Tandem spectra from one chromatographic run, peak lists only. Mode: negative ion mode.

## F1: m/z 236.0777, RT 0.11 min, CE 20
[(79.941 627); (116.054 999); (132.046 645); (157.161 466); (173.135 635); (177.055 670); (188.185 660)]

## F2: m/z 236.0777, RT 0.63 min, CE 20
[(50.053 999); (65.001 543); (68.994 159); (132.046 640); (192.114 856); (216.888 367); (217.910 470); (230.263 498)]

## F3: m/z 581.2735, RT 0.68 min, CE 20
[(42.000 167); (60.024 272); (79.960 207); (82.027 180); (96.969 620); (100.077 428); (124.008 432); (128.036 950); (140.034 644); (146.989 245); (155.034 175); (156.069 175); (171.006 999); (174.041 432); (180.017 251); (195.992 336); (219.971 294); (223.096 250); (253.109 220); (261.104 880); (264.077 320); (276.965 507); (277.185 198); (285.070 490); (287.218 288); (308.012 175); (340.869 182); (341.100 278); (355.078 215); (447.795 366); (460.651 278); (466.149 166); (537.084 246); (543.211 214); (561.186 186); (565.302 198)]

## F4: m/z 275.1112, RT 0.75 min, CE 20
[(49.911 20); (59.013 313); (85.028 97); (89.022 149); (97.098 56); (99.046 120); (110.890 93); (113.094 238); (118.992 999); (121.023 76); (135.082 60); (145.058 210); (147.048 69); (148.006 83); (148.061 49); (153.058 33); (156.043 41); (164.062 113); (168.146 114); (183.100 73); (187.076 68); (189.087 73); (193.978 157); (201.153 195); (208.177 99); (231.171 259)]

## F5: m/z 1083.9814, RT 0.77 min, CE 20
[(116.905 39); (118.905 66); (118.992 134); (162.893 47); (162.982 999); (357.926 24); (409.310 34); (414.734 23); (649.834 27); (791.438 25); (805.982 204); (955.968 354); (957.969 268); (1083.980 22)]

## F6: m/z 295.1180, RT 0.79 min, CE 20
[(44.999 236); (59.016 121); (63.006 219); (69.035 581); (85.031 323); (87.010 99); (95.050 999); (96.969 79); (99.043 135); (109.011 207); (111.077 122); (127.054 390); (135.046 240); (135.082 477); (137.060 41); (147.070 316); (152.045 202); (152.861 151); (153.059 134); (153.093 112); (153.131 355); (157.067 143); (173.094 100); (179.112 82); (190.155 63); (199.908 179); (213.115 121); (219.748 92); (220.061 357); (221.078 164); (229.094 109); (233.120 130); (257.172 201); (277.098 80); (278.123 115); (280.057 49)]

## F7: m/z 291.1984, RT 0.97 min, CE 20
[(60.973 204); (78.919 124); (79.955 407); (124.962 75); (126.839 178); (135.029 231); (149.095 64); (153.084 223); (163.111 121); (166.088 128); (175.039 448); (187.009 80); (188.791 84); (203.203 104); (226.994 153); (229.196 118); (247.129 20); (247.206 84); (261.958 108); (270.291 40); (291.199 999)]

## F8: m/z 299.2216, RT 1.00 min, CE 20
[(41.003 181); (59.016 290); (71.050 164); (81.032 100); (83.050 47); (98.036 202); (101.021 91); (109.065 111); (111.082 85); (113.035 236); (136.057 68); (141.127 175); (143.069 57); (157.087 89); (160.961 38); (185.021 130); (185.113 50); (186.136 32); (197.156 114); (200.933 20); (213.018 74); (217.005 29); (232.902 47); (233.132 25); (247.151 38); (251.199 54); (253.219 211); (253.250 272); (257.288 18); (281.207 214); (299.222 999)]

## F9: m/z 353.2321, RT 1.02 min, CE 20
[(41.999 108); (59.014 714); (72.905 266); (78.959 46); (102.965 204); (111.082 256); (128.036 197); (145.049 308); (146.011 89); (149.088 105); (162.915 189); (165.022 214); (178.127 999); (216.926 126); (223.127 107); (251.238 106); (255.235 988); (255.730 89); (271.218 326); (274.835 136); (279.993 339); (321.183 107); (353.233 320)]

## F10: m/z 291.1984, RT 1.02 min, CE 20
[(79.957 459); (88.989 82); (91.864 192); (91.894 95); (113.061 573); (135.029 410); (141.117 81); (165.132 41); (166.017 311); (179.149 77); (186.931 269); (202.848 150); (207.136 398); (219.174 891); (242.151 407); (244.802 166); (245.189 378); (247.205 299); (258.852 34); (287.019 144); (291.202 999)]

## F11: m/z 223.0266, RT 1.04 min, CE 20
[(40.925 40); (54.073 35); (59.013 412); (92.887 24); (93.906 98); (119.087 168); (137.089 81); (141.973 130); (149.014 14); (159.097 77); (166.062 107); (179.060 56); (179.107 126); (195.141 31); (206.995 104); (211.062 19); (223.026 999)]

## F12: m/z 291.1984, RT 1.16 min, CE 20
[(79.957 999); (93.003 475); (96.972 375); (104.022 147); (108.026 365); (120.015 761); (137.044 475); (146.947 590); (211.817 131); (215.149 212); (223.044 753); (232.070 163); (275.273 247); (281.016 456)]

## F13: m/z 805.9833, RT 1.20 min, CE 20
[(102.026 75); (135.029 37); (141.014 69); (146.101 88); (160.921 26); (188.937 30); (227.099 27); (272.948 99); (276.750 50); (280.937 78); (308.123 125); (321.687 54); (325.250 65); (348.845 19); (359.274 38); (400.145 24); (425.209 49); (428.936 83); (431.878 19); (475.294 43); (512.018 46); (537.398 21); (557.486 25); (647.854 51); (673.594 77); (675.765 84); (689.158 71); (695.781 18); (696.787 93); (706.592 50); (744.790 23); (769.401 75); (785.981 77); (787.473 68); (788.448 71); (805.986 999)]

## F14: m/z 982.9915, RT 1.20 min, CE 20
[(47.897 92); (60.016 137); (61.989 999); (137.834 39); (349.955 42); (366.389 28); (401.043 142); (401.884 50); (478.481 26); (483.189 72); (484.822 58); (487.370 83); (510.483 45); (526.794 167); (543.951 56); (559.722 121); (615.332 140); (708.181 117); (720.376 107); (752.911 95); (805.975 60); (806.987 246); (807.827 51); (807.986 123); (808.987 462); (822.740 37); (827.342 60); (863.409 31); (866.271 39); (866.772 114); (879.556 25); (892.276 96); (939.364 46); (939.491 59); (964.380 50); (982.993 242)]

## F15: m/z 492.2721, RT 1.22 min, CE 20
[(47.960 40); (100.933 70); (141.018 23); (147.002 29); (179.987 33); (196.036 29); (223.028 52); (251.018 23); (295.226 999); (296.225 39); (319.113 50); (331.188 22); (338.921 47); (356.218 34); (401.251 37); (431.820 28); (481.458 37); (492.275 132)]

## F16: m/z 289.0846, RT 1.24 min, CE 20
[(96.972 24); (115.003 40); (117.044 20); (149.061 64); (169.066 99); (169.119 36); (173.043 125); (201.182 45); (212.050 115); (245.286 18); (245.807 23); (253.715 55); (254.138 22); (271.169 133); (273.793 86); (289.086 999)]

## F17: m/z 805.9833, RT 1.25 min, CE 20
[(42.998 43); (59.013 179); (79.972 68); (131.084 57); (168.886 95); (170.928 61); (182.968 53); (208.980 58); (224.051 105); (347.176 76); (354.010 13); (407.890 36); (458.817 43); (469.350 18); (469.546 58); (503.676 147); (535.600 48); (545.038 40); (565.136 40); (572.188 121); (582.365 49); (625.145 20); (657.403 58); (689.331 56); (697.964 63); (708.843 13); (714.705 81); (726.251 58); (730.617 13); (785.932 78); (787.150 23); (800.495 23); (801.448 31); (805.983 999)]

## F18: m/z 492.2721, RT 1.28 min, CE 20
[(105.102 135); (135.995 132); (140.011 224); (147.002 155); (150.816 232); (159.856 23); (173.845 43); (205.150 178); (214.049 182); (245.912 237); (253.742 68); (295.227 999); (295.726 45); (296.232 437); (296.964 54); (297.247 319); (307.000 225); (307.372 60); (311.946 145); (323.123 63); (324.273 23); (325.275 127); (330.062 163); (350.880 179); (357.921 85); (378.312 178); (391.854 120); (395.211 109); (410.879 176); (412.084 109); (446.236 72); (465.308 122); (492.269 593)]

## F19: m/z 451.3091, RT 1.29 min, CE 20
[(56.897 100); (83.110 80); (86.086 86); (99.043 158); (116.873 83); (153.055 348); (157.148 125); (188.033 164); (191.069 203); (199.947 83); (201.863 103); (202.051 62); (208.151 107); (227.105 58); (241.167 102); (249.736 240); (251.073 40); (281.208 78); (286.972 259); (295.250 70); (317.284 117); (319.299 60); (337.113 40); (345.278 74); (352.864 51); (355.241 232); (389.304 408); (391.283 89); (401.306 102); (410.104 247); (414.324 69); (414.889 55); (415.925 248); (419.248 92); (433.982 36); (451.313 999)]

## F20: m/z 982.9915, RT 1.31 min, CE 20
[(61.989 999); (132.030 58); (143.990 95); (190.145 76); (192.977 96); (207.211 43); (249.874 38); (261.278 62); (289.316 116); (318.788 75); (348.397 42); (357.944 36); (375.288 61); (391.228 97); (433.278 40); (442.135 69); (457.419 79); (605.279 61); (623.166 66); (634.118 80); (665.267 58); (724.045 55); (740.215 58); (805.994 61); (806.989 318); (807.989 230); (808.953 91); (808.983 44); (868.297 77); (885.357 63); (901.290 55); (902.845 50); (914.034 36); (914.967 52); (974.049 51); (982.991 205)]

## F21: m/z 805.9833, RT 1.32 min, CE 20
[(72.032 18); (76.886 9); (93.874 38); (100.969 161); (104.846 31); (182.959 13); (201.099 41); (284.739 10); (303.667 53); (344.910 33); (352.078 15); (363.654 31); (378.230 43); (390.121 24); (411.231 35); (423.949 39); (454.023 33); (485.890 31); (488.222 43); (501.088 42); (574.976 46); (628.199 53); (645.881 19); (682.234 17); (712.756 31); (728.653 94); (785.836 14); (805.986 999)]

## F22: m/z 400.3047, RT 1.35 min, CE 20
[(59.014 999); (100.000 60); (101.024 25); (112.846 61); (143.180 21); (168.081 87); (168.200 61); (169.012 51); (175.064 20); (237.084 45); (239.950 33); (242.173 104); (262.064 29); (281.879 72); (284.886 35); (284.950 47); (322.279 20); (338.256 109); (360.256 88); (365.147 45); (379.888 42)]

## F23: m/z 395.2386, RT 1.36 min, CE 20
[(65.000 56); (96.971 290); (102.056 94); (102.870 33); (112.986 25); (125.098 91); (140.010 175); (143.990 105); (156.161 63); (181.047 37); (195.136 89); (203.104 69); (205.120 69); (253.171 135); (264.161 104); (295.228 345); (297.187 65); (297.242 999); (297.372 26); (297.743 54); (297.984 31); (298.247 47); (301.217 43); (302.215 97); (315.193 113); (317.209 84); (333.150 87); (333.181 104); (366.656 34); (393.437 53)]

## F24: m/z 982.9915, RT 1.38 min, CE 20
[(40.956 75); (61.989 999); (77.925 78); (122.971 100); (123.983 33); (127.835 63); (223.999 73); (234.762 168); (382.151 39); (431.286 58); (465.871 63); (476.218 34); (589.448 41); (633.344 52); (648.002 70); (689.963 121); (721.046 82); (727.217 56); (727.268 58); (788.975 75); (806.978 155); (807.995 151); (808.993 255); (810.092 108); (819.315 56); (839.601 61); (897.080 27); (906.325 39); (922.603 92); (922.772 35); (929.346 47); (942.986 34); (965.272 71); (965.403 53); (965.916 31)]

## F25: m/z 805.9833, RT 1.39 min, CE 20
[(125.022 69); (140.124 71); (166.183 30); (213.942 37); (214.191 45); (255.230 24); (257.902 24); (265.724 21); (273.787 17); (297.150 49); (348.832 25); (351.159 82); (363.985 39); (413.652 15); (422.806 82); (508.271 8); (563.494 25); (589.490 25); (636.281 51); (649.205 47); (705.363 12); (723.273 24); (728.343 32); (745.325 19); (757.285 35); (757.514 33); (785.991 35); (788.127 28); (789.287 22); (800.840 20); (805.986 999)]

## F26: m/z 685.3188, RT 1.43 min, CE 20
[(100.965 68); (122.970 37); (131.035 77); (137.843 54); (143.071 94); (160.877 87); (188.099 77); (208.990 36); (216.987 25); (241.011 126); (296.826 54); (315.047 69); (320.984 15); (325.182 25); (407.961 22); (424.901 55); (453.548 42); (461.919 68); (462.001 17); (481.785 21); (482.869 64); (497.308 20); (522.790 14); (524.037 13); (547.555 35); (599.871 27); (601.576 32); (614.275 46); (617.204 52); (623.001 28); (623.090 12); (628.826 62); (655.221 9); (657.546 25); (685.320 999)]

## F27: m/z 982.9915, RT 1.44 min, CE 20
[(41.952 25); (59.010 37); (61.988 999); (70.026 49); (108.861 29); (132.874 27); (160.819 22); (168.967 26); (212.187 21); (257.808 56); (288.758 22); (289.178 23); (398.979 33); (407.912 25); (418.677 21); (469.918 23); (494.183 44); (520.574 65); (529.125 38); (603.375 83); (675.280 32); (679.242 40); (699.184 45); (763.360 35); (768.976 50); (805.981 40); (807.985 78); (808.999 62); (885.068 37); (906.441 69); (932.062 37); (963.073 31); (964.853 78); (982.981 78)]

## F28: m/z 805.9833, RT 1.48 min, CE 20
[(66.081 29); (210.858 52); (278.105 57); (294.323 88); (313.134 46); (374.866 30); (396.359 72); (431.380 33); (431.986 37); (446.325 17); (471.259 25); (478.238 19); (516.697 29); (551.547 58); (607.145 69); (635.826 39); (675.976 80); (683.460 55); (686.270 9); (706.554 28); (745.365 10); (768.910 25); (769.787 93); (788.478 32); (805.984 999)]

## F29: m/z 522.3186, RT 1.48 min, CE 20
[(45.008 214); (58.016 85); (84.920 51); (97.088 132); (112.050 51); (112.986 238); (122.967 104); (195.107 62); (209.116 122); (260.913 87); (263.124 66); (267.784 73); (297.258 124); (325.186 77); (325.273 999); (326.285 55); (336.886 103); (342.899 62); (353.287 108); (398.416 35); (424.910 210); (437.255 72); (444.791 147); (445.500 86); (522.321 604)]

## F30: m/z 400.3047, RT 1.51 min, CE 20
[(59.014 999); (60.016 40); (61.989 105); (102.029 31); (125.026 52); (139.840 89); (146.055 25); (154.061 93); (223.872 80); (227.926 59); (237.153 22); (255.136 45); (266.148 26); (339.241 63); (340.228 38); (341.864 35); (366.928 22); (369.282 38); (376.071 63); (381.088 23)]

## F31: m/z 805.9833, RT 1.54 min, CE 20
[(129.839 15); (152.028 60); (223.122 46); (265.191 43); (268.247 101); (288.121 69); (324.304 12); (364.152 11); (367.901 10); (372.836 25); (384.882 42); (392.949 39); (445.945 221); (464.307 58); (482.320 66); (483.037 10); (504.311 105); (531.117 64); (539.664 88); (563.964 104); (572.783 11); (578.172 13); (626.885 43); (640.786 45); (697.201 23); (701.326 27); (713.285 43); (721.663 13); (723.998 45); (728.662 47); (744.221 70); (765.887 83); (787.512 36); (805.982 999)]

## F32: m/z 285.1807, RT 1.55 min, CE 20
[(51.965 109); (59.014 999); (61.986 96); (120.952 96); (135.862 23); (138.890 21); (152.985 46); (155.046 44); (218.911 36); (225.155 59); (230.200 39); (256.170 53); (268.125 91)]

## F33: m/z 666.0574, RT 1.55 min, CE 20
[(135.032 61); (164.035 18); (184.042 61); (255.230 37); (269.212 24); (275.130 36); (317.377 15); (374.421 15); (380.123 40); (442.741 12); (453.755 20); (457.234 87); (464.050 19); (477.686 14); (510.255 24); (521.256 13); (522.868 32); (527.903 57); (549.609 21); (559.171 20); (574.867 9); (581.904 7); (585.624 10); (606.870 53); (646.357 15); (666.059 999)]

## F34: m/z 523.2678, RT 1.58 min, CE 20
[(57.932 82); (98.032 48); (117.018 89); (127.156 22); (135.028 141); (141.023 39); (141.056 60); (165.007 69); (165.056 87); (168.101 33); (175.162 78); (196.035 104); (215.001 30); (215.087 30); (255.233 903); (256.232 103); (275.954 30); (281.979 41); (304.891 30); (322.948 53); (358.951 30); (359.867 32); (389.306 28); (423.252 999); (424.250 104); (460.239 21); (472.857 43); (515.465 59); (519.822 28)]

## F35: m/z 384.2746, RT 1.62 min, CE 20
[(101.038 51); (128.037 132); (131.030 143); (141.014 183); (155.029 214); (156.908 86); (157.869 42); (223.205 47); (230.934 154); (235.151 69); (240.072 237); (264.759 78); (274.063 64); (286.766 116); (322.274 345); (328.234 91); (333.899 86); (347.207 45); (348.287 67); (366.262 999); (371.207 124); (384.276 396)]

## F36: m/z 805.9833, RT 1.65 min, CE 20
[(85.870 24); (95.048 108); (179.021 59); (195.821 15); (207.005 21); (233.061 91); (236.854 44); (280.853 21); (299.224 86); (299.810 32); (372.293 21); (467.515 69); (472.086 72); (503.980 95); (528.923 67); (543.959 180); (559.276 16); (585.775 49); (588.883 75); (618.525 52); (698.522 129); (722.852 40); (742.885 36); (765.935 52); (766.348 26); (766.570 70); (768.311 127); (769.035 39); (801.007 21); (805.989 999)]

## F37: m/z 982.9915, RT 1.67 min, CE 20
[(60.956 104); (61.989 999); (78.959 117); (93.981 74); (122.967 201); (183.152 142); (203.070 91); (207.096 127); (215.093 128); (215.241 94); (227.131 63); (304.825 38); (316.829 216); (317.742 150); (329.387 45); (358.300 98); (403.223 70); (449.532 82); (512.278 201); (601.404 169); (626.520 145); (638.630 70); (806.984 375); (807.988 331); (808.995 725); (809.409 76); (845.530 51); (847.211 142); (848.415 124); (897.593 154); (900.372 93); (912.583 360); (923.332 82); (963.947 54); (964.788 78); (982.985 353)]

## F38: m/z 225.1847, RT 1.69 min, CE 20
[(42.017 49); (58.030 330); (62.989 252); (83.050 999); (98.001 120); (100.968 159); (127.835 123); (129.102 114); (130.088 92); (148.197 22); (180.906 67); (187.019 81); (207.150 127); (225.188 183)]

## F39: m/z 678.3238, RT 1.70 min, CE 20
[(83.051 143); (116.043 34); (127.039 55); (173.079 97); (223.205 143); (255.233 75); (277.086 81); (280.123 42); (321.108 73); (323.783 66); (372.937 68); (383.200 56); (407.189 137); (419.443 51); (437.217 40); (437.269 66); (455.890 103); (461.031 45); (473.441 76); (498.844 66); (513.384 30); (513.833 39); (531.066 96); (541.571 24); (565.095 36); (587.315 24); (591.294 775); (591.906 30); (592.304 88); (598.199 104); (603.127 96); (619.327 119); (624.356 68); (645.912 49); (658.030 83); (678.323 999)]

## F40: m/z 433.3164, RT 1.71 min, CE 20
[(59.014 999); (141.014 226); (159.069 68); (169.103 57); (201.020 133); (227.042 109); (254.731 38); (259.968 36); (268.990 79); (299.257 57); (319.224 103); (330.334 59); (367.261 70); (371.295 178); (372.293 32); (389.305 156); (413.182 24)]

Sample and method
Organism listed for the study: Mesocricetus auratus
Instrument: Agilent 6545 QTOF
Preparation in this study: Right brain hemisphere snap-frozen, lipids extracted at CEMBIO; reversed-phase UHPLC (Poroshell 120 EC-C18) with Agilent 6545 QTOF-MS, positive and negative ESI, iterative MS/MS.
Sample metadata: material: Brain; chromatography: Reversed phase; Agilent InfinityLab Poroshell 120 EC-C18 (100 x 3mm,2.7um)
Project: Advanced Lipidomics Using UHPLC-ESI-QTOF-MS/MS Reveals Novel Lipids in Hibernating Syrian Hamsters
